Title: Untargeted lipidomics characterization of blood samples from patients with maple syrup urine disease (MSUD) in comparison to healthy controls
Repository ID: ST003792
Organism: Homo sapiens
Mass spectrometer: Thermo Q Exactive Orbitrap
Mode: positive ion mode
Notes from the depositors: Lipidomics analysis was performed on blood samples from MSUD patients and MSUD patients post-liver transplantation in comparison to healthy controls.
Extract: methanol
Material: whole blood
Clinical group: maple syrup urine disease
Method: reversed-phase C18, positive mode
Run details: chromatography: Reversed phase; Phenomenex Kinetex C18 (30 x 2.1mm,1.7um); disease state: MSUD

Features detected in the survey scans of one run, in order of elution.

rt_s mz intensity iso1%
87 454.2920 9.3e6 24
87 469.3882 3.1e5 30
87 476.2741 2.9e5 22
89 624.3496 6.5e5 31
89 560.3107 3.8e5 -
90 522.3547 8.2e6 29
90 344.2613 5.6e5 -
90 544.3365 3.9e5 29
90 302.3049 3.6e5 19
90 414.3571 3.2e5 28
90 464.3131 2.7e5 28
90 521.4194 2.5e5 33
91 452.3728 7.7e5 -
91 614.4827 2.5e5 34
93 480.3080 6.5e6 27
93 480.3436 1.0e6 -
93 570.4566 2.9e5 32
94 482.3600 2.6e6 27
94 530.3236 9.4e5 33
94 388.2875 4.6e5 24
94 526.4305 3.3e5 34
95 510.3550 1.0e6 27
95 548.3705 4.4e5 27
95 482.4044 3.4e5 28
97 438.2975 6.3e6 24
97 440.3139 9.5e5 25
97 650.4383 4.5e5 39
98 508.3759 1.5e6 -
98 379.2375 3.2e5 -
100 428.3729 9.0e6 28
100 464.3131 2.8e6 25
100 466.3298 4.5e5 -
102 589.3265 3.1e5 37
104 524.3703 3.9e7 29
104 546.3521 6.1e6 30
104 562.3261 2.1e6 30
107 452.3129 3.5e5 27
108 482.3236 7.8e6 26
108 550.3861 5.2e5 -
108 430.3886 3.3e5 27
110 876.5215 7.3e5 50
111 654.3308 1.1e7 36
111 695.3572 6.4e6 37
111 724.4086 3.9e6 42
111 637.3042 3.3e6 36
111 738.4242 1.5e6 -
111 659.2859 8.9e5 -
111 256.2631 6.4e5 17
111 508.3393 2.4e5 -
112 510.3914 1.2e6 -
115 369.3513 2.7e5 -
116 466.3287 6.4e6 27
119 860.5270 9.9e5 48
120 788.5060 4.2e5 47
120 592.3968 2.6e5 29
121 726.5715 2.9e5 40
123 552.4019 3.6e5 -
123 814.5208 3.2e5 48
123 682.5455 3.1e5 39
123 830.5525 2.9e5 41
124 363.2524 5.0e5 24
124 638.5194 3.8e5 38
125 812.5399 5.5e5 48
125 594.4926 3.5e5 39
127 790.5579 4.4e6 48
127 844.5318 9.6e5 49
127 550.4671 3.3e5 39
128 284.2944 7.9e5 19
129 816.5731 6.3e5 49
129 367.3355 5.0e5 -
129 748.5112 4.4e5 43
129 506.4410 2.9e5 30
131 401.3409 4.3e6 29
131 774.5264 6.1e5 46
131 788.5420 3.2e5 49
132 816.5359 5.4e5 45
135 149.0231 6.2e5 -
135 826.5206 5.8e5 49
135 772.5108 4.7e5 47
136 413.2654 2.1e6 26
136 464.3726 1.2e6 30
136 810.5262 9.2e5 50
136 450.3569 5.5e5 35
136 436.3414 4.8e5 34
136 803.5399 4.6e5 62
136 814.5573 4.2e5 53
136 476.3727 2.9e5 26
136 819.5154 2.6e5 52
137 391.2834 2.4e7 27
137 478.3884 4.5e6 32
137 449.3366 3.1e6 28
137 429.2395 1.5e6 28
137 209.0805 1.4e6 12
137 191.0699 1.4e6 12
137 153.1385 1.3e6 -
137 492.4039 1.2e6 33
137 139.1228 1.2e6 10
137 279.1586 9.6e5 17
137 800.5413 8.6e5 50
137 798.5266 5.5e5 43
